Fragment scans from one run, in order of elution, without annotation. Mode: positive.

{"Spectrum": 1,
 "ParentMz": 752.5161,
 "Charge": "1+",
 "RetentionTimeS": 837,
 "mass": [89.0381,133.1570,177.0961,184.0910,233.2110,265.7570,277.1700,459.8520,734.0171,735.4750],
 "height": [72,100,16,15,22,14,57,15,18,29]}

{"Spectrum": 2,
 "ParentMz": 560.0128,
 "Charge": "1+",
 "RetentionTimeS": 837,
 "mass": [89.0140,104.0790,124.1041,133.1361,184.0230,345.2950,417.0360,419.6981,491.4420,542.3141],
 "height": [65,66,61,93,100,74,80,54,60,83]}

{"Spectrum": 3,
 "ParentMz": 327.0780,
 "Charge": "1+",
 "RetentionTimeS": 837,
 "mass": [56.9470,84.9321,91.1160,99.0190,221.0760,225.0700,229.9941,233.9401,239.0591,268.2150],
 "height": [9,8,10,26,75,33,7,9,100,8]}

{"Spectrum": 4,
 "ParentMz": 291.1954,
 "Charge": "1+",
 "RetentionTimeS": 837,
 "mass": [57.0131,81.0220,85.0260,95.0410,105.0160,109.1490,121.0190,123.0201,273.1440,291.1941],
 "height": [18,15,30,15,19,21,41,30,29,100]}

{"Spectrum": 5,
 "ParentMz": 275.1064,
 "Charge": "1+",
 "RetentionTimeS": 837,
 "mass": [57.0560,85.0430,95.0331,105.0471,109.0131,121.0250,173.0691,187.1550,197.0181,257.1160],
 "height": [2,5,5,100,2,3,3,3,48,8]}

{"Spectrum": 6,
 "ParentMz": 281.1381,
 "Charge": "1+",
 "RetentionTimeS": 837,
 "mass": [56.9391,68.9840,72.9830,91.0430,95.0720,107.0410,135.0591,149.0210,151.0411,266.9480],
 "height": [72,73,78,56,66,52,100,49,50,96]}

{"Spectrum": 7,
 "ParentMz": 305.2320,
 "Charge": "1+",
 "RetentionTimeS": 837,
 "mass": [81.0470,95.0810,109.0640,111.0961,121.0580,135.1090,164.0860,164.9951,199.1781,287.2250],
 "height": [8,8,8,6,6,6,78,100,70,12]}

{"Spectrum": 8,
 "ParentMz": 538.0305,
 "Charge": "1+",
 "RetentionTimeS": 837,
 "mass": [166.9691,222.9050,299.0440,300.0060,301.0670,360.8281,417.0800,456.9720,494.9891,520.1680],
 "height": [19,22,89,53,100,21,67,61,18,18]}

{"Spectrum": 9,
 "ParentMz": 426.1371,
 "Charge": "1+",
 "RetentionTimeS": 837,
 "mass": [89.0130,101.0740,133.0390,218.7831,228.9350,229.2750,271.0750,349.2010,390.0491,409.1550],
 "height": [100,92,70,33,87,43,97,56,39,48]}

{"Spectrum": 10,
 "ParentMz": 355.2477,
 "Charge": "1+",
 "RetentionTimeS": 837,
 "mass": [56.9821,73.0751,91.0721,95.0810,119.0540,249.1680,267.1270,269.0710,285.0391,299.1530],
 "height": [18,69,60,10,21,10,10,10,100,15]}

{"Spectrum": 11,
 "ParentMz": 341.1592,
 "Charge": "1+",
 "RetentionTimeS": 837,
 "mass": [54.9191,73.0471,81.0090,90.9911,99.0701,123.0410,229.1030,305.2930,323.2500,324.9280],
 "height": [16,71,9,77,100,8,8,8,10,30]}

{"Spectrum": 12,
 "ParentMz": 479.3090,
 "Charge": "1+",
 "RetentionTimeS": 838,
 "mass": [102.1190,123.1210,202.0060,226.9430,240.0530,241.0040,285.2040,298.1840,372.2150,384.9870],
 "height": [56,68,100,54,38,57,43,47,39,44]}

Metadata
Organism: Homo sapiens
Acquired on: Orbitrap Eclipse
Run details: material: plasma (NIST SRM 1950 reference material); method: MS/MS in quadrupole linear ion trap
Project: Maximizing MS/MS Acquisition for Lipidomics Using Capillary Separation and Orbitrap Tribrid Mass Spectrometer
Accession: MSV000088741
